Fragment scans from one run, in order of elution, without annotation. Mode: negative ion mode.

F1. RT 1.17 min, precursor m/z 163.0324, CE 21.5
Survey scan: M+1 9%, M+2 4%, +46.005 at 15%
<peaks>
163.033 | 100
131.060 | 1
57.974 | 1
</peaks>

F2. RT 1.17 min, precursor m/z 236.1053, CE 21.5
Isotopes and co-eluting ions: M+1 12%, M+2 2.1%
<peaks>
236.105 | 100
192.115 | 2
68.984 | 1
218.095 | 1
</peaks>

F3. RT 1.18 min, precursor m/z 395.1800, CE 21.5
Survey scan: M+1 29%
<peaks>
163.033 | 100
</peaks>

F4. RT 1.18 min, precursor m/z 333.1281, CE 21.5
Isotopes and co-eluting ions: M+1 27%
<peaks>
333.127 | 100
163.033 | 44
265.148 | 11
305.133 | 9
147.055 | 7
162.024 | 4
291.120 | 4
287.123 | 4
235.054 | 4
305.086 | 3
289.180 | 3
179.028 | 3
131.060 | 2
305.170 | 2
</peaks>

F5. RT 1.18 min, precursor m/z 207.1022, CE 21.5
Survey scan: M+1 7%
<peaks>
207.102 | 100
162.883 | 5
162.982 | 4
161.045 | 2
163.886 | 1
</peaks>

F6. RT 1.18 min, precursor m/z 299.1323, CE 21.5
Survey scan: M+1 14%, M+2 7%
<peaks>
299.132 | 100
163.033 | 7
185.081 | 2
131.070 | 2
101.059 | 1
59.012 | 1
219.174 | 1
79.956 | 1
263.132 | 1
141.091 | 1
209.154 | 1
162.025 | 1
253.144 | 1
257.022 | 1
</peaks>

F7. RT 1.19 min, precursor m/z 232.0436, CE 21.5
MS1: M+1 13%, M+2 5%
<peaks>
232.043 | 100
168.081 | 1
</peaks>

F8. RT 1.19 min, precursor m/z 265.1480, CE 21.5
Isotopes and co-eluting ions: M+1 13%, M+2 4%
<peaks>
265.148 | 100
96.958 | 1
</peaks>

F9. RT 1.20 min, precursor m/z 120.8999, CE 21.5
<peaks>
120.900 | 100
82.117 | 13
</peaks>

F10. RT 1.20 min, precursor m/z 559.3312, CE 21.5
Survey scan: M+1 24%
<peaks>
265.148 | 100
163.033 | 37
541.274 | 4
</peaks>

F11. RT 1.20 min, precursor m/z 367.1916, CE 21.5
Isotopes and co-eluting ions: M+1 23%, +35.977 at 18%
<peaks>
367.191 | 100
177.091 | 4
303.197 | 1
163.033 | 1
</peaks>

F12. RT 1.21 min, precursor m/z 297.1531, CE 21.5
<peaks>
297.153 | 100
79.956 | 2
</peaks>

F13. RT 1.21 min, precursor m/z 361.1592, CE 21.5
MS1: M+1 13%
<peaks>
361.159 | 100
163.033 | 82
333.165 | 31
315.127 | 16
147.055 | 9
293.177 | 8
162.024 | 8
287.123 | 6
236.105 | 4
333.201 | 3
221.155 | 3
139.025 | 3
</peaks>

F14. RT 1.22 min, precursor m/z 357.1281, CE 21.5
<peaks>
293.166 | 100
163.033 | 86
227.129 | 72
357.127 | 34
229.144 | 9
143.070 | 6
162.025 | 5
145.086 | 4
311.222 | 3
</peaks>

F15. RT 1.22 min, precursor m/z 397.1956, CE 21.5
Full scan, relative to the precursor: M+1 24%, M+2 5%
<peaks>
163.033 | 100
</peaks>

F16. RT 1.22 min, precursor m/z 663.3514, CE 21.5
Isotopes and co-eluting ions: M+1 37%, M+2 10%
<peaks>
265.148 | 100
</peaks>

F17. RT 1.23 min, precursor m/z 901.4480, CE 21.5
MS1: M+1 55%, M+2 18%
<peaks>
265.148 | 100
</peaks>

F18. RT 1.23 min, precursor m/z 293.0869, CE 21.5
<peaks>
236.105 | 100
221.154 | 66
293.087 | 11
220.146 | 10
71.012 | 7
</peaks>

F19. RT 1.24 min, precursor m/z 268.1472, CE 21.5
<peaks>
268.146 | 100
224.173 | 35
142.094 | 9
141.091 | 7
69.058 | 6
59.012 | 3
223.170 | 2
69.062 | 2
98.955 | 1
101.059 | 1
211.091 | 1
</peaks>

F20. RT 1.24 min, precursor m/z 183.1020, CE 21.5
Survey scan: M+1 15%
<peaks>
139.112 | 100
183.102 | 21
68.966 | 13
112.984 | 9
138.869 | 5
140.115 | 4
</peaks>

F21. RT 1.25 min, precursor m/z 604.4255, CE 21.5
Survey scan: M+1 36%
<peaks>
265.148 | 100
163.033 | 5
165.978 | 3
</peaks>

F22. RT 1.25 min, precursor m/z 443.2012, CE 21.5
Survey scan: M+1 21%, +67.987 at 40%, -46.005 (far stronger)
<peaks>
163.032 | 100
305.212 | 49
397.196 | 11
296.031 | 10
323.222 | 6
379.249 | 6
165.029 | 5
353.968 | 5
112.984 | 5
297.036 | 3
</peaks>

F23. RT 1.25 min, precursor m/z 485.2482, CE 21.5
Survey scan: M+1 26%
<peaks>
485.248 | 100
163.033 | 78
467.237 | 13
53.918 | 6
337.184 | 3
321.207 | 3
303.197 | 2
</peaks>

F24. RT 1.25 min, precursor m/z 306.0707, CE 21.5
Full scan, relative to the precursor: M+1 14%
<peaks>
306.071 | 100
306.215 | 4
305.999 | 1
306.176 | 1
305.212 | 1
</peaks>

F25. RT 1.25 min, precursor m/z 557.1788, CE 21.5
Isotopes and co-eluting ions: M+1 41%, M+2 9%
<peaks>
158.975 | 100
115.919 | 46
163.033 | 28
100.932 | 17
</peaks>

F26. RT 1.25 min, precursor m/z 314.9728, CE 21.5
<peaks>
314.973 | 100
163.033 | 19
162.024 | 2
287.122 | 1
283.155 | 1
273.107 | 1
115.075 | 1
271.127 | 1
75.007 | 1
180.965 | 1
251.163 | 1
165.978 | 1
</peaks>

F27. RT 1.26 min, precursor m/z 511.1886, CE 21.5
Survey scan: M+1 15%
<peaks>
112.984 | 100
163.033 | 11
68.994 | 10
</peaks>

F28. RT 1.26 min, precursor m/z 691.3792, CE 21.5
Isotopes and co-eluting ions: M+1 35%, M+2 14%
<peaks>
293.176 | 100
163.033 | 73
236.105 | 56
397.196 | 33
221.154 | 27
265.148 | 11
296.032 | 5
158.975 | 4
71.012 | 4
</peaks>

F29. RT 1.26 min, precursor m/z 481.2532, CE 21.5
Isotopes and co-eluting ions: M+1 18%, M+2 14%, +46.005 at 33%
<peaks>
163.032 | 100
</peaks>

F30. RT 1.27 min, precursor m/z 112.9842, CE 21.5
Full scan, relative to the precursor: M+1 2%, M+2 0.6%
<peaks>
68.994 | 100
112.984 | 11
</peaks>

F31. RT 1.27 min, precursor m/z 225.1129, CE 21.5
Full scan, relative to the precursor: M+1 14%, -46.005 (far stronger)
<peaks>
179.107 | 100
225.114 | 9
179.028 | 8
181.159 | 7
192.889 | 4
164.895 | 4
</peaks>

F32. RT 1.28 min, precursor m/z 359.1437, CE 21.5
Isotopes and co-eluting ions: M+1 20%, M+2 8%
<peaks>
163.032 | 100
359.143 | 37
327.117 | 26
179.107 | 11
315.154 | 10
283.127 | 10
113.096 | 4
141.091 | 4
157.086 | 3
162.024 | 3
</peaks>

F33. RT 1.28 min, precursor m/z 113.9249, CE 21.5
<peaks>
113.925 | 100
69.998 | 26
68.994 | 23
97.930 | 12
</peaks>

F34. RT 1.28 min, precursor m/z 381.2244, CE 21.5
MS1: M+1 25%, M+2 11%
<peaks>
381.225 | 100
163.033 | 9
339.074 | 4
112.984 | 3
321.207 | 1
335.222 | 1
71.061 | 1
297.152 | 1
71.065 | 1
147.055 | 1
</peaks>

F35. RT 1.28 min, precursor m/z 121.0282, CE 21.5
<peaks>
121.028 | 100
94.028 | 2
98.964 | 1
</peaks>

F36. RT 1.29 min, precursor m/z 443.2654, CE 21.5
<peaks>
163.033 | 100
305.212 | 72
296.032 | 26
353.969 | 13
323.223 | 12
165.028 | 8
397.196 | 8
379.249 | 8
112.984 | 7
297.036 | 6
113.023 | 5
164.035 | 4
298.027 | 3
</peaks>

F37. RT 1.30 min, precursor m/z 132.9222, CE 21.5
<peaks>
115.919 | 100
132.922 | 20
100.932 | 8
116.919 | 4
</peaks>

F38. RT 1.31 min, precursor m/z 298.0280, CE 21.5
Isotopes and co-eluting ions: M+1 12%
<peaks>
298.028 | 100
69.927 | 2
69.923 | 1
</peaks>

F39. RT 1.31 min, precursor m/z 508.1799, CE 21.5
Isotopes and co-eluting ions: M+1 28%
<peaks>
112.984 | 100
68.994 | 7
163.032 | 3
</peaks>

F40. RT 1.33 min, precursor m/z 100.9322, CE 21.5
<peaks>
100.932 | 100
83.929 | 1
</peaks>

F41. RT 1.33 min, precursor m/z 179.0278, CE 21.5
<peaks>
179.028 | 100
146.047 | 15
</peaks>

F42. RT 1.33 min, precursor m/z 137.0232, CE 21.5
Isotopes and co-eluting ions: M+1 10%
<peaks>
93.033 | 100
137.023 | 91
</peaks>

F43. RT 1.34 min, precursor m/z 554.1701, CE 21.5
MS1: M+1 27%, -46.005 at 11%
<peaks>
158.974 | 100
115.919 | 30
100.932 | 12
</peaks>

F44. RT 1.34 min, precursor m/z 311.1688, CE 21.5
<peaks>
311.169 | 100
171.102 | 63
293.212 | 24
201.113 | 15
139.112 | 10
275.202 | 8
185.117 | 6
213.150 | 5
269.212 | 5
211.133 | 3
</peaks>

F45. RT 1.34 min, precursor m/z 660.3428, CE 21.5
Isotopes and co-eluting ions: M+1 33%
<peaks>
265.148 | 100
</peaks>

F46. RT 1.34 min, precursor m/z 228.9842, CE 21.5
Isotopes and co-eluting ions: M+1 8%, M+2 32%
<peaks>
228.984 | 100
165.022 | 5
211.134 | 4
146.047 | 3
182.988 | 2
201.049 | 2
145.039 | 2
157.122 | 1
112.984 | 1
75.007 | 1
98.930 | 1
171.138 | 1
184.863 | 1
129.055 | 1
</peaks>

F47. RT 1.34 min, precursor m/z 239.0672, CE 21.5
<peaks>
195.138 | 100
239.067 | 18
154.062 | 15
101.059 | 5
</peaks>

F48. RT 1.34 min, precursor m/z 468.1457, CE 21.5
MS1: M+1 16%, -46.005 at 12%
<peaks>
99.924 | 100
423.148 | 95
144.922 | 58
115.919 | 41
100.932 | 24
163.032 | 22
405.138 | 8
150.001 | 8
164.036 | 5
116.928 | 5
165.977 | 4
</peaks>

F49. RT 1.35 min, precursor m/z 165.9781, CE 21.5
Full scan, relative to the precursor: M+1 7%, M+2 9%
<peaks>
165.978 | 100
134.006 | 1
57.974 | 1
</peaks>

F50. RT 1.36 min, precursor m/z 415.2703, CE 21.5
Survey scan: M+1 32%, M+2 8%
<peaks>
163.033 | 100
112.984 | 23
265.147 | 22
326.998 | 9
266.151 | 9
295.227 | 9
165.029 | 8
322.358 | 5
236.878 | 5
305.954 | 5
</peaks>

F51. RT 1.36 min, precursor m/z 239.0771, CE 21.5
<peaks>
195.138 | 100
154.062 | 15
101.059 | 5
</peaks>

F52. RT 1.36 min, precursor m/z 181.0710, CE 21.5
<peaks>
136.982 | 100
136.871 | 51
150.001 | 45
134.006 | 16
96.959 | 16
112.984 | 12
92.992 | 7
164.021 | 4
146.047 | 4
137.095 | 4
115.040 | 4
</peaks>

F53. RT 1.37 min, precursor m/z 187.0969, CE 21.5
<peaks>
187.097 | 100
125.096 | 48
141.127 | 21
159.893 | 6
99.924 | 6
158.892 | 4
113.925 | 4
143.897 | 4
115.919 | 4
116.927 | 3
169.086 | 3
142.896 | 2
143.049 | 2
59.012 | 2
</peaks>

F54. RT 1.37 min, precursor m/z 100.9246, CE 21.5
<peaks>
100.932 | 100
100.925 | 45
99.924 | 41
100.963 | 1
101.059 | 1
100.899 | 1
101.023 | 1
</peaks>

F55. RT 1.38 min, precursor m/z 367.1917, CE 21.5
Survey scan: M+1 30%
<peaks>
367.191 | 100
177.091 | 4
163.032 | 1
303.197 | 1
166.982 | 1
</peaks>

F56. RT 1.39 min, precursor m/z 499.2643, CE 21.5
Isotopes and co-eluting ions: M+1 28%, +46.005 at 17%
<peaks>
163.033 | 100
499.266 | 14
</peaks>

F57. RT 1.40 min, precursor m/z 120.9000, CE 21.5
<peaks>
70.886 | 100
94.028 | 26
</peaks>

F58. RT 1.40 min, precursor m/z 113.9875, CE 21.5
<peaks>
68.994 | 100
69.998 | 93
97.930 | 46
113.988 | 17
69.954 | 4
72.038 | 4
</peaks>

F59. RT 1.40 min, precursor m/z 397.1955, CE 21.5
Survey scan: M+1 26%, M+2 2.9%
<peaks>
163.033 | 100
</peaks>

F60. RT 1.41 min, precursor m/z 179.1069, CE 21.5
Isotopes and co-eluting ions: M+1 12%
<peaks>
179.107 | 100
179.028 | 5
179.073 | 1
179.140 | 1
179.132 | 1
</peaks>

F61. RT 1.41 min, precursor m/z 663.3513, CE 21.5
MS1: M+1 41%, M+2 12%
<peaks>
265.148 | 100
</peaks>

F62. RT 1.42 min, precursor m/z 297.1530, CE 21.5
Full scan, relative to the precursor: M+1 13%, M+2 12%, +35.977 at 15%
<peaks>
297.153 | 100
183.013 | 1
235.170 | 1
</peaks>

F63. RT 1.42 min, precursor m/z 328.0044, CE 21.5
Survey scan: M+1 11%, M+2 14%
<peaks>
165.978 | 100
328.004 | 26
162.025 | 5
163.032 | 3
</peaks>

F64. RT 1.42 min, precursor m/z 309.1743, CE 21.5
<peaks>
309.175 | 100
171.102 | 13
291.197 | 12
137.096 | 6
101.059 | 4
155.107 | 2
209.117 | 2
193.123 | 1
265.218 | 1
209.154 | 1
201.113 | 1
273.187 | 1
99.007 | 1
</peaks>

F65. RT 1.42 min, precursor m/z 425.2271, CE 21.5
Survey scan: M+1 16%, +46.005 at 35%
<peaks>
163.032 | 100
425.228 | 8
</peaks>

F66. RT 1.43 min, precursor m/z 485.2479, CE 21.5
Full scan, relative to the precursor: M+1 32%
<peaks>
485.248 | 100
163.033 | 98
467.237 | 15
53.918 | 6
337.185 | 5
321.207 | 3
</peaks>

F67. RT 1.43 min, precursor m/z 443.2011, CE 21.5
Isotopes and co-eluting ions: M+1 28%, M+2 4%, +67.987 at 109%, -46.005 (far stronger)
<peaks>
163.032 | 100
305.212 | 42
397.196 | 15
323.222 | 10
112.984 | 9
165.028 | 9
379.251 | 6
279.059 | 6
337.175 | 6
335.168 | 4
89.923 | 3
175.222 | 3
</peaks>

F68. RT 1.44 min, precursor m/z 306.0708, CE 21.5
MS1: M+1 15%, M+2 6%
<peaks>
306.071 | 100
306.214 | 11
305.212 | 2
306.108 | 1
306.175 | 1
</peaks>

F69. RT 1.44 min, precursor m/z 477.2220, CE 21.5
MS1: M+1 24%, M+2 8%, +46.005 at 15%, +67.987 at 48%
<peaks>
163.032 | 100
477.220 | 13
</peaks>

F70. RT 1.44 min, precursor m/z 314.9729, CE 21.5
<peaks>
314.973 | 100
273.107 | 19
163.033 | 16
69.988 | 8
219.059 | 4
162.024 | 3
69.984 | 2
287.123 | 2
180.966 | 1
75.007 | 1
92.860 | 1
157.122 | 1
239.817 | 1
269.295 | 1
</peaks>

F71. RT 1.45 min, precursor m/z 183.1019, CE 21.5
<peaks>
139.112 | 100
112.984 | 42
183.102 | 28
138.869 | 17
68.994 | 5
139.075 | 4
151.004 | 3
140.115 | 3
125.891 | 3
</peaks>

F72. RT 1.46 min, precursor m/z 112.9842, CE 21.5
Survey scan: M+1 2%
<peaks>
68.994 | 100
112.984 | 9
69.244 | 5
</peaks>

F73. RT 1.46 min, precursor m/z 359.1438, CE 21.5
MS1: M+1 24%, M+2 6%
<peaks>
163.033 | 100
359.144 | 36
141.091 | 26
327.117 | 26
283.128 | 12
113.096 | 10
315.154 | 9
99.080 | 9
69.093 | 7
157.086 | 5
115.075 | 5
129.091 | 4
179.107 | 4
101.059 | 3
</peaks>

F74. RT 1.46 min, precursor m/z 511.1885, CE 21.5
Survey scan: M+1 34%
<peaks>
112.984 | 100
68.994 | 10
163.032 | 5
</peaks>

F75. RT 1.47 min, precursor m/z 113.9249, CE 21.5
<peaks>
113.925 | 100
68.994 | 23
69.998 | 22
97.930 | 12
75.925 | 1
</peaks>

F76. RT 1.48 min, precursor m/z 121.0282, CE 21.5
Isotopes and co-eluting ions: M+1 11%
<peaks>
121.028 | 100
94.028 | 2
76.899 | 1
68.923 | 1
</peaks>

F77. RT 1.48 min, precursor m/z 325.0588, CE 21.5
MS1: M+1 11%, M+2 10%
<peaks>
325.059 | 100
162.025 | 27
307.221 | 19
163.032 | 15
306.216 | 2
156.989 | 1
303.945 | 1
161.016 | 1
228.050 | 1
153.104 | 1
</peaks>

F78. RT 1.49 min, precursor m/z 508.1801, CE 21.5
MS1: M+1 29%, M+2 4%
<peaks>
112.984 | 100
68.994 | 8
</peaks>

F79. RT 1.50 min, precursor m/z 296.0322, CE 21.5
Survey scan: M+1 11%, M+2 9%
<peaks>
296.032 | 100
277.215 | 1
264.060 | 1
278.185 | 1
163.032 | 1
250.208 | 1
111.039 | 1
223.070 | 1
</peaks>

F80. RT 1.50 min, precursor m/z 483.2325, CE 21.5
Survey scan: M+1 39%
<peaks>
163.033 | 100
351.197 | 38
483.236 | 22
131.060 | 9
165.028 | 7
162.025 | 7
465.222 | 5
164.036 | 3
112.984 | 3
</peaks>

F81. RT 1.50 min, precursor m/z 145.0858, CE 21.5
<peaks>
115.919 | 100
100.932 | 73
116.919 | 10
99.924 | 9
101.932 | 7
116.927 | 5
</peaks>

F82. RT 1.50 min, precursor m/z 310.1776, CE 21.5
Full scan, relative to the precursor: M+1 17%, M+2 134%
<peaks>
310.178 | 100
292.200 | 5
266.221 | 5
101.059 | 2
171.102 | 1
156.110 | 1
194.126 | 1
165.978 | 1
270.938 | 1
197.957 | 1
52.013 | 1
</peaks>

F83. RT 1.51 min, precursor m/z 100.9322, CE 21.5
<peaks>
100.932 | 100
83.929 | 1
</peaks>

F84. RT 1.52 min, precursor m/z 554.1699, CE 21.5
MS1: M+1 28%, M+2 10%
<peaks>
158.974 | 100
115.919 | 28
100.932 | 12
</peaks>

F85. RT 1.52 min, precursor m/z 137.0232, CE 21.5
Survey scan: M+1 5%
<peaks>
93.033 | 100
137.023 | 90
</peaks>

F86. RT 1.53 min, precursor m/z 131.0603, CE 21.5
<peaks>
131.060 | 100
113.925 | 27
70.012 | 13
99.924 | 13
85.064 | 9
87.044 | 8
70.008 | 4
69.033 | 2
105.880 | 1
</peaks>

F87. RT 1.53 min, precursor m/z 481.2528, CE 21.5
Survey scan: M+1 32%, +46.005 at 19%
<peaks>
163.033 | 100
</peaks>

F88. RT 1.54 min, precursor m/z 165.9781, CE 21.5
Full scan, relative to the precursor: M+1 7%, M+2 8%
<peaks>
165.978 | 100
134.006 | 1
57.975 | 1
</peaks>

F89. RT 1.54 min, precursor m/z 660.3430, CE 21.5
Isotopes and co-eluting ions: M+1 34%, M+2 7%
<peaks>
265.148 | 100
</peaks>

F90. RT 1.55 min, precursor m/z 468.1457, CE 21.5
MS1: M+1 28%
<peaks>
423.148 | 100
99.924 | 82
144.922 | 56
115.919 | 53
100.932 | 29
163.032 | 17
405.137 | 11
164.035 | 9
116.927 | 4
165.978 | 4
423.061 | 4
406.145 | 3
</peaks>

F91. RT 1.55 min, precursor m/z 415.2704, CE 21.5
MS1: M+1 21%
<peaks>
163.033 | 100
102.055 | 40
265.147 | 33
266.152 | 26
112.984 | 9
165.028 | 7
295.229 | 6
101.851 | 5
</peaks>

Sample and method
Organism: Solanum lycopersicum
Instrument: Thermo Q Exactive Plus Orbitrap
Treatment: control (no waterlogging)
Method: C30 reversed phase, negative mode
Material: roots
Strain: Moneymaker
Extract: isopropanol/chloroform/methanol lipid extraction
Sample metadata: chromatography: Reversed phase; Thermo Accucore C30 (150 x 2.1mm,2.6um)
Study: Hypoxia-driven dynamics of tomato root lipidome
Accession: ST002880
